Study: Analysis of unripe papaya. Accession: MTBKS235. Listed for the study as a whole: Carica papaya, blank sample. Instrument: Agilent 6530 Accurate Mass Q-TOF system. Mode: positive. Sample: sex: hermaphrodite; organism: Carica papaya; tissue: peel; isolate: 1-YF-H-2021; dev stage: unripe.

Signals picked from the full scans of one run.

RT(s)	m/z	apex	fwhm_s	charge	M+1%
1895	454.376	1.2e3	3	-	-
1896	122.964	1.5e3	7	-	-
1896	158.152	1.3e3	10	-	-
1898	305.269	2.0e3	21	-	-
1898	600.466	2.0e3	25	-	-
1898	335.280	1.2e3	1	-	-
1898	332.330	1.2e3	12	-	-
1899	158.966	1.5e3	13	-	-
1899	102.089	1.3e3	9	-	-
1899	305.266	1.8e3	2	-	-
1899	694.141	1.6e3	15	-	-
1899	366.317	1.4e3	3	-	-
1901	278.268	1.6e3	14	-	-
1901	182.964	1.4e3	8	-	-
1903	352.304	2.7e3	3	-	-
1903	122.964	1.3e3	9	-	-
1903	308.281	1.4e3	2	-	-
1904	305.269	1.5e3	12	-	-
1905	364.283	1.2e3	2	-	-
1906	185.094	1.7e3	8	-	-
1907	359.369	3.0e3	3	-	-
1907	335.278	1.3e3	10	-	-
1907	277.177	1.4e3	3	-	-
1908	660.488	1.2e3	40	-	-
1908	277.183	1.2e3	4	-	-
1908	408.307	1.4e3	19	-	-
1908	748.037	1.3e3	21	-	-
1909	277.180	1.3e3	2	-	-
1909	283.221	1.2e3	2	-	-
1910	628.384	1.3e3	7	-	-
1910	103.956	1.3e3	57	-	-
1911	308.279	1.6e3	34	-	-
1911	163.131	2.2e3	12	-	-
1912	158.966	1.3e3	5	-	-
1912	158.081	2.2e3	21	-	-
1912	556.440	2.4e3	28	-	-
1913	278.268	1.3e3	2	-	-
1914	185.095	1.7e3	9	-	-
1914	182.967	1.4e3	3	-	-
1914	335.278	1.3e3	16	-	-
1916	182.961	1.4e3	2	-	-
1917	291.250	1.2e3	9	-	-
1917	163.128	1.7e3	5	-	-
1917	322.291	1.4e3	2	-	-
1918	410.347	1.3e3	18	-	-
1918	365.137	1.5e3	9	-	-
1918	408.307	1.5e3	6	-	-
1919	748.042	1.3e3	6	-	-
1919	274.274	1.2e3	6	-	-
1921	158.965	1.3e3	4	-	-
1921	259.190	2.8e3	6	-	-
1924	102.089	1.2e3	26	-	-
1925	228.196	1.8e3	7	-	-
1925	185.097	1.6e3	4	-	-
1926	322.293	1.2e3	5	-	-
1926	182.963	1.2e3	2	-	-
1926	163.130	2.2e3	25	-	-
1927	371.102	1.8e3	7	-	-
1927	389.111	1.4e3	6	-	-
1927	297.080	1.4e3	8	-	-
1927	284.331	2.2e3	11	-	-
1928	185.094	2.0e3	4	-	-
1928	182.966	1.2e3	5	-	-
1928	365.137	2.7e3	6	-	-
1928	512.414	2.7e3	38	-	-
1929	343.154	3.0e3	7	-	-
1930	228.195	1.7e3	3	-	-
1930	274.273	1.2e3	7	-	-
1931	924.014	2.2e3	16	-	-
1931	158.152	1.2e3	4	-	-
1932	158.966	1.4e3	13	-	-
1934	327.379	2.2e3	6	-	-
1935	274.272	1.9e3	2	-	-
1936	352.305	2.3e3	56	-	-
1936	274.274	1.5e3	3	-	-
1937	748.040	1.4e3	2	-	-
1938	694.141	1.7e3	21	-	-
1938	193.142	1.5e3	10	-	-
1939	182.963	1.5e3	5	-	-
1940	274.273	1.3e3	3	-	-
1940	228.197	2.3e3	5	-	-
1940	383.205	1.5e3	5	-	-
1941	361.221	2.4e3	6	-	-
1941	230.245	1.3e3	2	-	-
1941	291.251	1.2e3	29	-	-
1942	284.330	1.9e3	22	-	-
1942	616.463	1.4e3	13	-	-
1942	218.210	1.2e3	13	-	-
1943	924.015	2.1e3	11	-	-
1943	230.245	1.4e3	1	-	-
1944	185.095	2.2e3	10	-	-
1944	228.196	1.6e3	4	-	-
1944	182.961	1.3e3	3	-	-
1944	556.440	1.4e3	15	-	-
1944	678.477	1.2e3	10	-	-
1946	469.392	1.2e3	2	-	-
1946	274.272	1.8e3	14	-	-
1947	185.093	1.9e3	3	-	-
1947	158.964	1.2e3	14	-	-
1948	261.241	1.2e3	16	-	-
1950	185.097	1.7e3	12	-	-
1951	326.374	1.3e3	4	-	-
1951	634.451	1.3e3	11	-	-
1951	408.311	1.5e3	21	-	-
1952	326.377	1.2e3	21	-	-
1952	616.461	1.3e3	9	-	-
1954	158.153	1.5e3	27	-	-
1954	182.962	1.4e3	17	-	-
1954	273.185	3.0e3	6	-	-
1955	163.131	2.0e3	16	-	-
1955	228.200	1.9e3	5	-	-
1955	230.249	1.5e3	2	-	-
1957	247.227	1.3e3	5	-	-
1957	694.141	1.7e3	21	1	50
1958	430.388	2.7e3	6	-	-
1958	658.507	1.2e3	13	-	-
1958	924.014	2.3e3	9	-	-
1958	308.279	1.3e3	20	-	-
1958	246.241	1.2e3	2	-	-
1958	590.425	1.8e3	9	-	-
1959	228.196	1.6e3	4	-	-
1959	102.088	1.3e3	20	-	-
1959	425.364	1.2e3	14	-	-
1959	185.093	1.9e3	2	-	-
1959	748.037	1.4e3	14	-	-
1959	150.027	2.4e3	6	-	-
1959	616.464	1.3e3	2	-	-
1960	427.376	1.4e3	21	-	-
1962	440.356	2.8e3	7	-	-
1962	185.093	1.7e3	3	-	-
1962	556.434	1.2e3	8	-	-
1962	228.200	1.5e3	3	-	-
1963	284.330	1.9e3	12	-	-
1963	396.331	2.7e3	33	-	-
1965	182.966	1.3e3	1	-	-
1966	408.314	1.2e3	2	-	-
1966	308.279	1.4e3	6	-	-
1967	343.151	1.2e3	6	-	-
1967	614.482	1.4e3	14	-	-
1967	546.400	1.4e3	12	-	-
1967	322.169	1.3e3	4	-	-
1968	261.240	1.4e3	18	-	-
1968	512.417	1.2e3	2	-	-
1968	408.307	1.5e3	2	-	-
1968	363.310	1.3e3	4	-	-
1969	163.131	1.5e3	4	-	-
1969	228.197	1.9e3	10	-	-
1970	352.305	2.4e3	28	-	-
1970	419.314	1.2e3	6	-	-
1970	512.408	1.3e3	5	-	-
1970	321.167	2.7e3	4	-	-
1971	363.310	1.5e3	9	-	-
1971	185.097	1.5e3	2	-	-
1972	308.274	1.2e3	3	-	-
1972	193.143	1.4e3	8	-	-
1972	163.130	1.6e3	5	-	-
1973	380.335	2.2e3	30	-	-
1973	228.194	1.6e3	2	-	-
1973	291.254	1.2e3	4	-	-
1974	502.371	1.3e3	4	-	-
1975	228.198	1.7e3	2	-	-
1976	321.167	1.3e3	7	-	-
1977	660.489	1.3e3	11	-	-
1977	391.281	1.2e3	3	-	-
1978	410.347	1.5e3	2	-	-
1978	218.210	1.3e3	4	-	-
1978	163.131	1.8e3	13	-	-
1978	193.144	1.3e3	8	-	-
1979	185.095	2.3e3	18	-	-
1979	748.037	1.3e3	16	-	-
1979	228.198	1.7e3	2	-	-
1979	158.965	1.4e3	19	-	-
1980	570.453	1.3e3	3	-	-
1980	218.209	1.5e3	2	-	-
1982	572.436	1.9e3	11	-	-
1982	340.393	1.5e3	16	-	-
1982	182.962	1.4e3	11	-	-
1982	308.281	1.2e3	8	-	-
1983	468.383	1.7e3	4	-	-
1983	614.481	1.2e3	24	-	-
1983	291.252	1.2e3	17	-	-
1984	336.307	2.0e3	2	-	-
1984	228.196	2.2e3	5	-	-
1984	408.308	1.6e3	4	-	-
1984	468.377	1.4e3	1	-	-
1984	419.314	1.3e3	6	-	-
1985	360.362	1.7e3	5	-	-
1985	468.384	1.5e3	13	-	-
1986	400.377	2.6e3	4	-	-
1988	694.142	1.8e3	17	-	-
1988	353.139	1.3e3	4	-	-
1989	193.142	1.2e3	5	-	-
1989	284.332	1.6e3	3	-	-
1989	228.195	1.7e3	3	-	-
1990	688.519	1.4e3	8	-	-
1990	193.146	1.2e3	3	-	-
1990	336.309	1.6e3	20	-	-
1990	163.129	1.3e3	1	-	-
1990	353.135	1.2e3	2	-	-
1991	391.283	1.3e3	12	-	-
